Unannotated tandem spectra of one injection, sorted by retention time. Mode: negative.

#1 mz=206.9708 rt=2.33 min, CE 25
[
mz:118.9912 ab:14
mz:161.0436 ab:3
mz:162.9809 ab:100
mz:206.9709 ab:44
]

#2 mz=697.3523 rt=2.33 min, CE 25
[
mz:96.9585 ab:20
mz:115.0381 ab:46
mz:146.9593 ab:8
mz:152.9947 ab:11
mz:174.9543 ab:18
mz:241.0098 ab:26
mz:283.2617 ab:24
mz:286.2828 ab:7
mz:305.9076 ab:7
mz:419.2524 ab:17
mz:581.3018 ab:11
mz:599.3190 ab:37
mz:605.0216 ab:7
mz:629.1804 ab:7
mz:697.3535 ab:100
]

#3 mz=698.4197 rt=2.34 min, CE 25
[
mz:83.9607 ab:12
mz:115.0382 ab:75
mz:143.0305 ab:11
mz:157.0855 ab:80
mz:236.9461 ab:16
mz:241.0113 ab:19
mz:255.2313 ab:81
mz:281.2464 ab:45
mz:304.9344 ab:13
mz:325.9932 ab:23
mz:411.2024 ab:14
mz:420.2606 ab:11
mz:442.3783 ab:12
mz:478.2922 ab:100
mz:480.3069 ab:29
mz:546.2814 ab:17
mz:562.2432 ab:70
mz:582.3031 ab:14
mz:600.3223 ab:30
mz:630.2273 ab:15
mz:638.4022 ab:97
mz:652.2214 ab:56
]

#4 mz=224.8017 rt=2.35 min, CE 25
[
mz:126.9031 ab:7
mz:181.0860 ab:1
mz:224.8015 ab:100
]

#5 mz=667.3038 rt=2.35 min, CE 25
[
mz:143.0701 ab:2
mz:152.9940 ab:8
mz:241.0095 ab:7
mz:283.2612 ab:12
mz:315.0468 ab:7
mz:419.2543 ab:5
mz:599.3168 ab:100
]

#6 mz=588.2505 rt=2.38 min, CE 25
[
mz:196.0363 ab:22
mz:255.2313 ab:50
mz:303.2310 ab:81
mz:436.4087 ab:9
mz:452.2756 ab:100
mz:520.2578 ab:20
mz:528.3057 ab:35
]

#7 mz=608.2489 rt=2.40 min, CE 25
[
mz:112.9838 ab:98
mz:131.9438 ab:6
mz:196.0360 ab:8
mz:226.8311 ab:19
mz:243.7213 ab:5
mz:295.9841 ab:11
mz:297.9988 ab:42
mz:363.4324 ab:6
mz:401.1769 ab:10
mz:480.3087 ab:7
mz:516.2332 ab:10
mz:562.2420 ab:100
]

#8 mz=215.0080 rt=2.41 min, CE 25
[
mz:214.9597 ab:1
mz:214.9689 ab:1
mz:215.0079 ab:100
mz:215.0467 ab:1
mz:215.0577 ab:1
mz:215.1259 ab:1
]

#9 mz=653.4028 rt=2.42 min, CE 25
[
mz:76.0765 ab:2
mz:110.9347 ab:2
mz:130.9651 ab:2
mz:144.8864 ab:2
mz:257.1530 ab:9
mz:277.1796 ab:8
mz:653.4028 ab:100
]

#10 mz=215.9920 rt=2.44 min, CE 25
[
mz:144.0071 ab:3
mz:172.0026 ab:1
mz:215.9916 ab:100
]

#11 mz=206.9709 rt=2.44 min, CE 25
[
mz:118.9912 ab:16
mz:162.9810 ab:100
mz:206.9709 ab:43
]

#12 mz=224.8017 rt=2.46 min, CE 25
[
mz:126.9034 ab:5
mz:224.8016 ab:100
]

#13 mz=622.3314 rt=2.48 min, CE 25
[
mz:78.6729 ab:29
mz:89.3005 ab:28
mz:112.9839 ab:100
mz:113.6604 ab:26
mz:116.8202 ab:26
mz:157.1136 ab:30
mz:173.2500 ab:29
mz:187.0969 ab:46
mz:228.2986 ab:24
mz:398.5228 ab:26
]

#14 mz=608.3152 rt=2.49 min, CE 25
[
mz:112.9838 ab:100
mz:146.8447 ab:18
mz:230.9249 ab:16
mz:269.0418 ab:15
mz:295.9829 ab:27
mz:298.0005 ab:37
mz:349.3887 ab:18
mz:562.2447 ab:58
mz:574.9834 ab:16
]

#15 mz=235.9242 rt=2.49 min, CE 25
[
mz:87.9234 ab:26
mz:96.8682 ab:13
mz:103.9185 ab:93
mz:105.9342 ab:13
mz:123.9447 ab:23
mz:146.9370 ab:23
mz:168.0262 ab:100
mz:190.9266 ab:25
mz:230.9032 ab:12
mz:235.9262 ab:13
]

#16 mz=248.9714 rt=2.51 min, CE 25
[
mz:110.9269 ab:1
mz:112.9838 ab:39
mz:144.8770 ab:1
mz:180.9104 ab:25
mz:180.9712 ab:1
mz:198.9215 ab:2
mz:223.2565 ab:1
mz:227.1811 ab:3
mz:248.9713 ab:100
]

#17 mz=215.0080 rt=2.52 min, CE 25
[
mz:214.9586 ab:1
mz:215.0079 ab:100
mz:215.0562 ab:1
mz:215.1272 ab:1
]

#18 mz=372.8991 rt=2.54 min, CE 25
[
mz:75.5580 ab:5
mz:89.3575 ab:4
mz:93.4367 ab:4
mz:174.9541 ab:100
mz:192.2458 ab:5
mz:203.5415 ab:5
mz:205.7204 ab:4
mz:227.5188 ab:13
mz:301.5332 ab:7
mz:304.9128 ab:51
]

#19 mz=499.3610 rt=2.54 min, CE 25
[
mz:125.0953 ab:86
mz:129.9366 ab:12
mz:158.9760 ab:13
mz:174.9536 ab:11
mz:187.0957 ab:52
mz:243.1225 ab:42
mz:255.2310 ab:100
mz:261.1337 ab:44
mz:294.8847 ab:34
mz:346.8941 ab:11
mz:499.3608 ab:37
]

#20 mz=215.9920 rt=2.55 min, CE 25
[
mz:144.0071 ab:2
mz:215.9917 ab:100
]

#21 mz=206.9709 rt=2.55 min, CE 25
[
mz:118.9912 ab:15
mz:121.0275 ab:2
mz:161.0440 ab:2
mz:162.9810 ab:100
mz:206.9709 ab:46
]

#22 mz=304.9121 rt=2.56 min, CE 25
[
mz:146.9592 ab:19
mz:158.9772 ab:3
mz:174.9542 ab:100
mz:227.8014 ab:3
mz:304.9119 ab:3
]

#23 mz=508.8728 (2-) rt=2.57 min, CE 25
[
mz:76.4476 ab:6
mz:78.6630 ab:6
mz:95.2782 ab:5
mz:141.6159 ab:5
mz:174.9545 ab:19
mz:201.9972 ab:5
mz:220.9220 ab:6
mz:229.9014 ab:6
mz:283.2614 ab:63
mz:296.9377 ab:5
mz:304.9120 ab:100
mz:310.8703 ab:8
mz:742.0327 ab:6
mz:827.6895 ab:6
]

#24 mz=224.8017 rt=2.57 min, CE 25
[
mz:89.0224 ab:1
mz:126.9031 ab:6
mz:224.8016 ab:100
]

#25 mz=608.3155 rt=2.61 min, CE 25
[
mz:112.9839 ab:100
mz:295.9867 ab:15
mz:523.6515 ab:13
mz:562.2485 ab:25
]

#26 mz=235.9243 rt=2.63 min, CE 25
[
mz:77.4597 ab:9
mz:87.9238 ab:13
mz:103.9185 ab:100
mz:110.9350 ab:12
mz:123.9447 ab:18
mz:124.0060 ab:11
mz:146.9366 ab:23
mz:148.7256 ab:11
mz:151.0242 ab:24
mz:168.0258 ab:82
mz:190.9267 ab:27
mz:226.7491 ab:41
]

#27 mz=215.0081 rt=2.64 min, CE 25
[
mz:214.9586 ab:1
mz:215.0079 ab:100
mz:215.1255 ab:1
]

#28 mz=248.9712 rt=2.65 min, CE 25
[
mz:112.9838 ab:37
mz:136.9078 ab:2
mz:152.9157 ab:1
mz:180.9103 ab:22
mz:180.9715 ab:1
mz:198.9211 ab:1
mz:227.7792 ab:1
mz:227.8044 ab:1
mz:248.9713 ab:100
]

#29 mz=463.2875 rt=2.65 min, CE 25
[
mz:146.9370 ab:47
mz:174.9545 ab:100
mz:190.9265 ab:95
mz:196.0352 ab:25
mz:229.9620 ab:33
mz:242.9419 ab:45
mz:255.2311 ab:64
mz:269.2471 ab:73
mz:282.8513 ab:43
mz:298.8478 ab:28
mz:326.8410 ab:50
]

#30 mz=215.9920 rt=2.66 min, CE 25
[
mz:144.0069 ab:2
mz:215.9917 ab:100
]

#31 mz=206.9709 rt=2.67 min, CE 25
[
mz:118.9912 ab:16
mz:161.0445 ab:3
mz:162.9810 ab:100
mz:206.9710 ab:44
]

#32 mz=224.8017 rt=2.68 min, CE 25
[
mz:126.9031 ab:7
mz:224.8015 ab:100
]

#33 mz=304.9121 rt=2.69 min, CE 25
[
mz:146.9592 ab:16
mz:158.9768 ab:3
mz:174.9542 ab:100
mz:304.9140 ab:4
]

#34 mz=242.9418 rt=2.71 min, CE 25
[
mz:110.0230 ab:4
mz:146.9593 ab:24
mz:174.9542 ab:100
mz:200.0549 ab:3
]

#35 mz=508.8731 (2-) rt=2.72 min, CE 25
[
mz:174.9539 ab:2
mz:224.0673 ab:2
mz:242.0777 ab:2
mz:283.2622 ab:100
mz:304.9118 ab:10
]

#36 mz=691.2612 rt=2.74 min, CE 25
[
mz:126.9033 ab:100
mz:422.8351 ab:4
mz:435.7498 ab:4
mz:598.6562 ab:4
mz:685.8699 ab:4
mz:686.4461 ab:4
]

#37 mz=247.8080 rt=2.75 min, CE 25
[
mz:186.8521 ab:2
mz:201.9999 ab:2
mz:202.7671 ab:2
mz:247.8078 ab:100
]

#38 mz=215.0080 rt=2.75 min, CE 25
[
mz:214.9591 ab:1
mz:215.0078 ab:100
mz:215.0467 ab:1
mz:215.0563 ab:1
mz:215.1259 ab:1
]

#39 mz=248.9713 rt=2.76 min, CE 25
[
mz:106.0012 ab:1
mz:112.9838 ab:47
mz:136.9083 ab:1
mz:151.0234 ab:1
mz:180.9104 ab:27
mz:198.9211 ab:2
mz:227.1087 ab:3
mz:248.9713 ab:100
]

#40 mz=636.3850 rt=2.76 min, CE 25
[
mz:110.9300 ab:10
mz:112.9839 ab:73
mz:113.0226 ab:92
mz:122.9832 ab:11
mz:145.0487 ab:100
mz:149.8996 ab:9
mz:171.1008 ab:36
mz:172.1039 ab:19
mz:231.2919 ab:11
mz:283.2627 ab:94
mz:454.6681 ab:9
mz:460.3869 ab:11
mz:577.3090 ab:15
mz:636.3893 ab:29
]

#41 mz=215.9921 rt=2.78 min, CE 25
[
mz:144.0072 ab:2
mz:215.9913 ab:100
]

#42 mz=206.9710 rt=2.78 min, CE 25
[
mz:118.9912 ab:15
mz:121.0279 ab:2
mz:161.0435 ab:3
mz:162.9810 ab:100
mz:206.9710 ab:50
]

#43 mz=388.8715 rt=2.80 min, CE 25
[
mz:119.5013 ab:6
mz:174.9541 ab:100
mz:181.3694 ab:6
mz:276.8949 ab:9
]

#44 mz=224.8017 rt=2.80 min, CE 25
[
mz:126.9033 ab:6
mz:224.8015 ab:100
]

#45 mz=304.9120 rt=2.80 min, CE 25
[
mz:146.9593 ab:16
mz:158.9772 ab:3
mz:174.9542 ab:100
mz:304.9130 ab:4
]

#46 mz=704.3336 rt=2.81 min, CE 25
[
mz:112.9839 ab:100
mz:180.9713 ab:8
mz:283.2611 ab:2
mz:508.3384 ab:4
]

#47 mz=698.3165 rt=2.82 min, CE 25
[
mz:146.9594 ab:21
mz:174.9542 ab:100
]

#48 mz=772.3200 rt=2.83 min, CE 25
[
mz:112.9838 ab:100
mz:168.0400 ab:2
mz:180.9713 ab:10
mz:248.8973 ab:10
mz:248.9581 ab:5
mz:519.5565 ab:2
]

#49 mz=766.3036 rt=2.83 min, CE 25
[
mz:146.9592 ab:7
mz:174.9542 ab:100
mz:242.9421 ab:9
]

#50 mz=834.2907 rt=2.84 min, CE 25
[
mz:81.0020 ab:3
mz:129.1293 ab:4
mz:146.9594 ab:5
mz:174.9542 ab:100
mz:227.1613 ab:9
mz:242.9419 ab:34
mz:549.2123 ab:6
mz:617.5650 ab:4
]

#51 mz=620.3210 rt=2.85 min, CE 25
[
mz:78.9574 ab:3
mz:79.9553 ab:2
mz:96.9584 ab:100
mz:129.1411 ab:3
mz:184.8425 ab:2
mz:239.2544 ab:2
mz:509.0612 ab:3
]

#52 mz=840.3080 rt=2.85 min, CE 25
[
mz:86.9669 ab:5
mz:112.9838 ab:100
mz:170.7939 ab:6
mz:174.9538 ab:6
mz:180.9709 ab:23
mz:248.8978 ab:22
mz:248.9583 ab:23
mz:551.8133 ab:6
mz:580.1872 ab:7
]

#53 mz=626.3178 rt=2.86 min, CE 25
[
mz:102.9552 ab:100
mz:193.0491 ab:26
mz:226.7588 ab:83
mz:302.8455 ab:22
mz:571.8979 ab:24
mz:592.2189 ab:23
]

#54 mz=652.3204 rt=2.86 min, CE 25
[
mz:101.0228 ab:76
mz:105.1042 ab:23
mz:128.9577 ab:100
mz:283.2625 ab:61
mz:464.7362 ab:27
mz:508.3368 ab:75
]

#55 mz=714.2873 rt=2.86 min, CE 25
[
mz:102.9469 ab:28
mz:146.9366 ab:100
mz:190.9269 ab:57
mz:237.7461 ab:10
mz:342.0016 ab:22
mz:343.0052 ab:16
mz:403.1302 ab:10
mz:429.4458 ab:11
mz:564.2729 ab:41
mz:608.2584 ab:56
mz:654.2640 ab:43
]

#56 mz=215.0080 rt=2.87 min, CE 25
[
mz:214.9588 ab:1
mz:215.0079 ab:100
mz:215.0559 ab:1
mz:215.1269 ab:1
]

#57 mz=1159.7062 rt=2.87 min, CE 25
[
mz:112.9838 ab:100
mz:230.9312 ab:4
mz:233.8051 ab:3
mz:283.2614 ab:9
mz:508.3392 ab:25
mz:748.5768 ab:4
]

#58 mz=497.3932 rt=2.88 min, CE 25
[
mz:110.9274 ab:84
mz:170.1158 ab:100
mz:391.9936 ab:92
mz:479.2782 ab:92
]

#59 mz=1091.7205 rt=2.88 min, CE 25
[
mz:224.0665 ab:3
mz:283.2623 ab:41
mz:508.3373 ab:100
mz:568.3595 ab:7
]

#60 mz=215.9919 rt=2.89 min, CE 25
[
mz:144.0071 ab:2
mz:215.9914 ab:100
]

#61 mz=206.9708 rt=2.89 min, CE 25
[
mz:118.9912 ab:16
mz:162.9810 ab:100
mz:206.9709 ab:44
]

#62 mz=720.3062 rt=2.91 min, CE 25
[
mz:79.9842 ab:6
mz:87.9260 ab:7
mz:112.9838 ab:100
mz:168.0294 ab:9
mz:171.1003 ab:26
mz:197.1156 ab:20
mz:216.1280 ab:9
mz:281.2456 ab:20
mz:283.2616 ab:9
mz:323.3608 ab:6
mz:508.3376 ab:9
mz:596.9359 ab:8
mz:660.4235 ab:20
]

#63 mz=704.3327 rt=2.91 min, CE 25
[
mz:112.9838 ab:100
mz:180.9714 ab:8
mz:508.3390 ab:3
]

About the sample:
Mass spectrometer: Thermo Q Exactive Plus Orbitrap
Method: negative mode, reversed phase C18
Run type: pooled QC
Run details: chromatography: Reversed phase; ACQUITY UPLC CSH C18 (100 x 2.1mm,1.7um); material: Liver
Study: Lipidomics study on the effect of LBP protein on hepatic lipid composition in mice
